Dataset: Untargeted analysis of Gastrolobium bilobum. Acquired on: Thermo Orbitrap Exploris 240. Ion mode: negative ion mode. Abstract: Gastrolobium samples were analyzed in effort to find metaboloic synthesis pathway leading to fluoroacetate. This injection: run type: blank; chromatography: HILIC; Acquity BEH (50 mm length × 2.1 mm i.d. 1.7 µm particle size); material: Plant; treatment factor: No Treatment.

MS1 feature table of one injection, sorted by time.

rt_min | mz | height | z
0.29 | 425.144 | 3.9e4 | -
0.29 | 253.046 | 3.9e4 | -
0.29 | 262.081 | 3.7e4 | -
0.29 | 79.018 | 3.5e4 | -
0.29 | 314.139 | 7.9e4 | -
0.29 | 251.049 | 7.6e4 | -
0.29 | 445.241 | 7.3e4 | -
0.29 | 226.909 | 7.2e4 | -
0.29 | 380.024 | 4.8e4 | -
0.29 | 408.169 | 4.1e4 | -
0.29 | 422.982 | 3.9e4 | -
0.29 | 209.834 | 3.4e4 | -
0.29 | 197.852 | 3.2e4 | -
0.29 | 195.811 | 1.4e5 | -
0.29 | 341.836 | 5.9e4 | -
0.29 | 166.062 | 5.6e4 | -
0.29 | 346.114 | 4.4e4 | -
0.29 | 340.023 | 4.3e4 | -
0.29 | 183.848 | 3.9e4 | -
0.29 | 319.096 | 3.1e4 | -
0.29 | 256.086 | 1.3e5 | -
0.29 | 294.042 | 1.0e5 | -
0.29 | 229.058 | 6.6e4 | -
0.29 | 293.016 | 6.1e4 | -
0.29 | 340.837 | 5.7e4 | -
0.29 | 255.087 | 4.5e4 | -
0.29 | 376.812 | 3.8e4 | -
0.29 | 221.842 | 3.3e4 | -
0.29 | 222.830 | 2.8e4 | -
0.30 | 259.816 | 1.1e5 | -
0.30 | 301.090 | 7.7e4 | -
0.30 | 261.892 | 6.9e4 | -
0.30 | 297.869 | 4.7e4 | -
0.30 | 263.890 | 4.4e4 | -
0.30 | 345.039 | 4.2e4 | -
0.30 | 143.952 | 3.1e4 | -
0.30 | 316.739 | 3.0e4 | -
0.30 | 188.888 | 2.9e4 | -
0.30 | 329.124 | 5.9e4 | -
0.30 | 231.917 | 4.3e4 | -
0.30 | 215.869 | 3.5e4 | -
0.30 | 215.876 | 7.0e4 | -
0.30 | 384.161 | 4.4e4 | -
0.30 | 265.851 | 4.3e4 | -
0.30 | 171.947 | 9.9e4 | -
0.30 | 219.845 | 3.7e4 | -
0.30 | 219.950 | 3.1e4 | -
0.31 | 153.869 | 5.7e4 | -
0.31 | 186.934 | 4.8e4 | -
0.31 | 294.831 | 3.5e4 | -
0.31 | 348.859 | 3.1e4 | -
0.31 | 165.894 | 3.0e4 | -
0.31 | 134.895 | 1.9e5 | -
0.31 | 163.897 | 7.6e4 | -
0.31 | 223.909 | 6.8e4 | -
0.31 | 315.834 | 6.4e4 | -
0.31 | 101.941 | 5.5e4 | -
0.31 | 130.937 | 3.4e4 | -
0.31 | 229.952 | 2.8e4 | -
0.31 | 145.924 | 2.0e5 | -
0.31 | 237.077 | 8.4e4 | -
0.31 | 102.932 | 4.1e4 | -
0.31 | 119.908 | 4.0e4 | -
0.31 | 294.982 | 2.9e4 | -
0.31 | 190.924 | 2.9e4 | -
0.31 | 115.921 | 1.1e5 | -
0.31 | 273.891 | 5.0e4 | -
0.31 | 147.927 | 3.5e4 | -
0.31 | 129.936 | 2.0e5 | -
0.31 | 101.934 | 1.8e5 | -
0.31 | 213.880 | 1.4e5 | -
0.31 | 142.929 | 9.2e4 | -
0.31 | 214.929 | 7.3e4 | -
0.31 | 355.158 | 4.8e4 | -
0.31 | 79.018 | 4.0e4 | -
0.32 | 194.906 | 1.6e5 | -
0.32 | 99.926 | 8.5e4 | -
0.32 | 136.892 | 7.6e4 | -
0.32 | 155.866 | 4.4e4 | -
0.32 | 275.880 | 3.7e4 | -
0.32 | 145.942 | 3.5e4 | -
0.32 | 202.929 | 3.5e4 | -
0.32 | 187.098 | 3.4e4 | -
0.32 | 116.929 | 2.3e5 | -
0.32 | 199.981 | 1.5e5 | -
0.32 | 118.924 | 6.1e4 | -
0.32 | 383.190 | 5.5e4 | -
0.32 | 189.921 | 3.6e4 | -
0.32 | 265.148 | 3.5e4 | -
0.32 | 267.848 | 3.1e4 | -
0.32 | 121.944 | 2.9e4 | -
0.32 | 298.062 | 4.5e4 | -
0.32 | 212.911 | 4.2e4 | -
0.32 | 248.960 | 3.8e4 | -
0.32 | 296.066 | 1.2e5 | -
0.32 | 306.094 | 5.0e4 | -
0.32 | 147.947 | 3.8e4 | -
0.32 | 290.854 | 3.7e4 | -
0.32 | 260.916 | 3.4e4 | -
0.32 | 245.875 | 3.2e4 | -
0.32 | 213.015 | 3.2e4 | -
0.32 | 251.020 | 2.8e4 | -
0.33 | 323.085 | 1.5e5 | -
0.33 | 412.192 | 3.5e4 | -
0.33 | 178.904 | 2.8e4 | -
0.33 | 174.926 | 6.3e4 | -
0.33 | 209.919 | 2.9e4 | -
0.33 | 408.881 | 2.8e4 | -
0.33 | 315.893 | 2.8e4 | -
0.33 | 157.051 | 2.8e4 | -
0.33 | 137.036 | 5.5e4 | -
0.33 | 170.833 | 3.6e4 | -
0.33 | 188.950 | 3.0e4 | -
0.33 | 312.836 | 2.8e4 | -
0.33 | 145.931 | 3.2e4 | -
0.34 | 325.184 | 1.7e5 | 1
0.34 | 206.042 | 5.2e4 | -
0.34 | 225.897 | 2.9e4 | -
0.34 | 249.922 | 2.8e4 | -
0.34 | 339.200 | 5.7e4 | -
0.34 | 117.056 | 4.7e4 | -
0.34 | 327.161 | 3.9e4 | -
0.34 | 264.934 | 3.2e4 | -
0.34 | 267.848 | 3.1e4 | -
0.34 | 257.039 | 3.2e4 | -
0.34 | 332.146 | 3.0e4 | -
0.34 | 311.169 | 2.3e5 | 1
0.34 | 297.153 | 1.4e5 | -
0.34 | 263.063 | 5.4e4 | -
0.34 | 391.871 | 3.6e4 | -
0.34 | 195.855 | 3.0e4 | -
0.35 | 227.054 | 5.2e4 | -
0.35 | 117.019 | 3.3e4 | -
0.35 | 159.066 | 2.1e5 | -
0.35 | 97.066 | 4.9e4 | -
0.35 | 173.829 | 3.3e4 | -
0.35 | 265.094 | 3.1e4 | -
0.35 | 241.989 | 3.0e4 | -
0.35 | 271.123 | 3.0e4 | -
0.35 | 190.923 | 2.9e4 | -
0.35 | 171.012 | 6.4e4 | -
0.35 | 394.173 | 5.6e4 | -
0.36 | 173.082 | 7.8e4 | -
0.36 | 255.927 | 4.1e4 | -
0.36 | 334.119 | 3.8e4 | -
0.36 | 80.975 | 9.3e4 | -
0.36 | 207.070 | 3.5e4 | -
0.36 | 196.910 | 3.0e4 | -
0.36 | 161.046 | 2.9e4 | -
0.36 | 291.200 | 3.4e4 | -
0.36 | 214.887 | 2.9e4 | -
0.36 | 142.982 | 3.0e4 | -
0.36 | 205.840 | 2.9e4 | -
0.37 | 187.061 | 5.6e4 | -
0.37 | 143.035 | 3.6e4 | -
0.37 | 71.014 | 1.9e5 | -
0.37 | 267.953 | 4.9e4 | -
0.37 | 242.176 | 3.5e4 | -
0.37 | 277.184 | 4.6e4 | -
0.38 | 101.981 | 3.7e4 | -
0.38 | 170.046 | 2.9e4 | -
0.38 | 143.865 | 7.0e4 | -
0.38 | 155.874 | 7.7e4 | -
0.38 | 132.868 | 2.7e5 | -
0.38 | 157.872 | 5.7e4 | -
0.38 | 88.004 | 5.6e4 | -
0.38 | 455.138 | 4.9e4 | -
0.38 | 153.900 | 3.7e4 | -
0.38 | 190.923 | 3.2e4 | -
0.38 | 193.048 | 2.8e4 | -
0.39 | 145.051 | 3.4e4 | -
0.39 | 191.929 | 2.8e4 | -
0.39 | 171.066 | 2.3e5 | -
0.39 | 82.972 | 5.2e4 | -
0.39 | 129.019 | 4.5e4 | -
0.39 | 256.822 | 3.1e4 | -
0.39 | 191.855 | 2.2e5 | -
0.39 | 265.877 | 5.0e4 | -
0.39 | 158.847 | 4.0e4 | -
0.39 | 224.804 | 3.9e4 | -
0.39 | 136.863 | 1.1e5 | -
0.39 | 323.085 | 4.4e4 | -
0.39 | 267.070 | 4.3e4 | -
0.39 | 189.853 | 3.2e4 | -
0.40 | 185.866 | 1.3e5 | -
0.40 | 291.880 | 3.8e4 | -
0.40 | 376.812 | 3.6e4 | -
0.40 | 249.153 | 1.3e5 | -
0.40 | 162.978 | 3.0e4 | -
0.40 | 189.864 | 2.8e4 | -
0.40 | 120.032 | 1.6e5 | -
0.40 | 190.859 | 3.9e4 | -
0.40 | 159.879 | 3.8e4 | -
0.41 | 198.851 | 3.7e4 | -
0.41 | 219.846 | 3.4e4 | -
0.41 | 264.047 | 3.7e4 | -
0.41 | 366.857 | 5.8e4 | -
0.41 | 227.056 | 4.8e4 | -
0.41 | 175.981 | 1.2e5 | -
0.41 | 195.855 | 3.7e4 | -
